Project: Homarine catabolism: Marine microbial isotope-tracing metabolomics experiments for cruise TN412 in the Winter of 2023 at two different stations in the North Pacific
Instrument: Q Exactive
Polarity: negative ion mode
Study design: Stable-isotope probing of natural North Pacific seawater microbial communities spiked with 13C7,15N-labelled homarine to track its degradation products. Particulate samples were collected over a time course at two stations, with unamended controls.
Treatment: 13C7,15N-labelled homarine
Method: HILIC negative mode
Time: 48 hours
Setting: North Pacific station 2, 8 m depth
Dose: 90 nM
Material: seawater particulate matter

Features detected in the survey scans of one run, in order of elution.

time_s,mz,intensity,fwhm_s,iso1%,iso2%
5,126.030,4.2e5,5,-,-
5,100.039,3.2e5,10,-,-
5,85.999,2.8e5,6,-,-
5,112.984,2.0e5,4,-,-
5,148.015,1.6e5,5,-,-
5,101.981,1.2e5,4,-,-
8,295.405,4.4e5,25,-,-
8,590.815,4.0e5,17,-,-
8,378.886,3.7e5,21,-,-
8,897.706,3.3e5,6,-,-
8,767.746,2.3e5,11,-,-
8,643.797,4.4e5,11,-,-
8,82.953,3.2e5,8,-,-
8,674.798,3.0e5,10,-,-
8,845.225,2.9e5,6,-,-
8,420.864,2.9e5,7,-,-
8,754.418,2.6e5,13,-,-
8,508.837,2.4e5,14,-,-
8,704.107,2.3e5,9,-,-
8,537.832,2.3e5,17,-,-
8,315.402,1.7e5,14,-,-
8,117.018,1.1e5,9,-,-
8,227.060,1.0e5,6,-,-
9,732.428,3.0e5,9,-,-
9,621.815,2.5e5,8,-,-
9,663.806,2.3e5,5,-,-
9,568.833,1.9e5,11,-,-
9,752.767,1.1e5,8,-,-
9,211.911,9.8e4,4,-,-
10,860.046,4.2e5,9,-,-
10,792.242,3.6e5,11,-,-
10,739.760,3.2e5,16,-,-
10,655.290,2.7e5,9,-,-
10,719.430,2.7e5,10,173,-
10,356.904,2.6e5,14,-,-
10,780.757,1.9e5,14,-,-
10,724.773,1.6e5,10,-,-
11,560.817,4.0e5,13,-,-
11,760.753,3.8e5,9,-,-
11,686.778,3.1e5,11,-,-
11,684.108,2.8e5,8,-,-
11,389.877,2.8e5,6,-,-
11,866.716,2.7e5,9,-,-
11,711.435,2.7e5,6,-,-
11,547.828,2.6e5,10,-,-
11,826.730,2.4e5,17,-,-
11,205.159,2.1e5,20,-,-
11,454.853,1.7e5,10,-,-
11,708.271,8.9e4,6,-,-
11,123.962,8.0e4,6,-,-
12,527.831,1.3e5,15,-,-
14,61.027,1.1e5,22,-,-
15,116.024,1.4e5,6,-,-
15,108.019,1.4e5,8,-,-
16,283.264,4.2e5,404,-,-
16,162.066,2.3e5,5,-,-
16,96.056,2.1e5,12,-,-
16,135.067,1.4e5,9,-,-
16,185.976,1.4e5,24,-,-
16,104.024,1.2e5,8,-,-
16,789.739,1.1e5,12,101,-
16,207.953,9.2e4,10,-,-
17,131.035,2.9e5,9,-,-
17,134.035,2.9e5,6,-,-
17,186.078,2.7e5,6,-,-
17,159.067,2.7e5,9,-,-
17,147.067,2.6e5,7,-,-
17,171.067,2.5e5,18,-,-
17,157.051,2.5e5,6,-,-
17,172.062,1.7e5,6,-,-
17,144.056,1.6e5,8,-,-
17,149.046,1.5e5,5,-,-
17,249.970,1.4e5,45,-,-
17,69.008,1.4e5,8,-,-
17,161.082,1.1e5,10,-,-
18,110.035,4.4e5,8,-,-
18,130.040,4.0e5,6,-,-
18,111.055,4.0e5,7,-,-
18,148.051,3.7e5,10,-,-
18,138.066,2.5e5,13,-,-
18,111.019,1.9e5,6,-,-
18,175.062,1.8e5,13,-,-
18,146.071,1.7e5,6,-,-
18,134.071,1.4e5,26,-,-
18,89.013,1.4e5,6,-,-
18,177.077,1.2e5,13,-,-
18,107.037,1.1e5,8,-,-
21,137.940,9.6e4,16,-,-
22,61.998,1.3e5,7,-,-
23,454.853,7.1e4,9,-,-
24,746.758,6.8e4,6,-,-
25,697.107,7.6e4,12,-,-
25,61.036,7.5e4,5,-,-
25,878.208,6.5e4,5,-,-
27,684.108,1.1e5,9,-,-
28,80.916,5.7e4,4,-,-
29,124.001,1.9e5,27,-,-
29,76.987,1.7e5,4,-,-
29,100.039,9.8e4,7,-,-
29,84.008,8.7e4,32,-,-
30,117.091,1.1e5,87,-,-
30,138.019,1.0e5,19,-,-
30,495.841,7.6e4,9,-,-
30,114.934,6.3e4,31,-,-
32,118.941,6.7e4,8,-,-
32,101.988,6.4e4,8,-,-
33,284.268,1.2e5,23,-,-
33,202.073,5.6e4,7,-,-
33,119.024,5.0e4,5,-,-
33,123.918,4.9e4,8,-,-
33,246.942,4.9e4,9,-,-
35,171.067,2.2e5,7,-,-
35,61.998,1.2e5,62,-,-
35,145.978,7.0e4,12,-,-
35,165.078,6.6e4,4,-,-
35,79.029,6.5e4,5,-,-
35,154.086,6.4e4,5,-,-
35,95.979,6.3e4,7,-,-
35,84.019,5.0e4,7,-,-
37,860.046,1.2e5,12,-,-
38,269.928,5.1e4,6,-,-
40,124.971,9.6e4,46,-,-
40,137.035,5.9e4,10,-,-
41,61.017,3.3e5,7,-,-
41,174.078,5.9e4,9,-,-
41,674.797,5.3e4,7,-,-
43,211.912,5.9e4,6,-,-
44,336.328,1.1e5,23,-,-
44,63.999,7.0e4,19,-,-
44,171.138,4.2e4,7,-,-
45,154.086,7.9e4,17,-,-
45,71.013,7.3e4,19,-,-
46,61.027,9.4e4,35,-,-
46,72.008,7.0e4,19,-,-
47,138.019,6.3e4,23,-,-
48,227.027,5.5e4,6,-,-
48,98.035,8.5e4,13,-,-
48,215.009,7.5e4,7,-,-
48,758.753,6.3e4,9,-,-
48,190.073,5.1e4,6,-,-
49,131.035,2.7e5,7,-,-
50,101.060,1.2e5,17,-,-
50,125.035,9.8e4,24,-,-
50,107.037,8.3e4,15,-,-
50,210.078,7.9e4,7,-,-
50,82.974,5.3e4,4,-,-
50,96.008,4.5e4,14,-,-
51,377.983,9.7e4,38,-,-
51,202.073,6.5e4,7,-,-
52,214.080,1.6e5,14,-,-
54,789.404,6.7e4,17,-,-
54,272.019,5.3e4,16,-,-
54,123.965,4.9e4,13,-,-
55,473.283,7.3e4,11,-,-
55,293.176,6.4e4,11,-,-
55,184.007,4.3e4,5,-,-
56,146.024,4.1e4,8,-,-
57,61.004,7.3e4,36,-,-
57,127.050,5.7e4,12,-,-
58,61.002,1.3e5,6,-,-
59,90.009,2.2e5,13,-,-
59,666.781,9.5e4,15,-,-
59,417.976,7.2e4,39,-,-
59,210.078,6.8e4,6,-,-
59,78.918,4.2e4,11,-,-
60,183.067,8.8e4,16,-,-
60,225.089,7.4e4,18,-,-
60,120.019,5.5e4,6,-,-
60,131.035,3.9e5,8,-,-
60,76.987,1.1e5,7,-,-
61,171.067,3.0e5,11,-,-
61,89.013,1.8e5,7,-,-
61,116.024,1.7e5,6,-,-
61,119.024,1.0e5,17,-,-
61,156.056,9.3e4,17,-,-
61,158.046,8.7e4,20,-,-
61,184.062,7.6e4,22,-,-
61,173.046,7.2e4,13,-,-
61,95.060,6.0e4,7,-,-
61,212.236,5.6e4,10,-,-
61,123.067,5.4e4,7,-,-
61,148.062,5.2e4,6,-,-
61,191.093,4.8e4,10,-,-
61,152.046,4.8e4,15,-,-
61,147.030,4.7e4,6,-,-
63,84.019,5.6e4,7,-,-
64,707.770,7.3e4,5,-,-
64,167.960,5.5e4,21,-,-
64,94.040,5.1e4,7,-,-
65,61.017,3.2e5,10,-,-
65,211.911,6.6e4,12,-,-
65,215.010,6.0e4,7,-,-
65,87.008,4.4e4,16,-,-
66,61.115,2.0e5,69,-,-
68,802.739,8.1e4,17,-,-
68,473.283,6.1e4,10,-,-
68,146.965,4.9e4,8,-,-
70,66.008,3.2e5,7,-,-
70,161.083,1.7e5,5,-,-
70,84.044,1.2e5,4,-,-
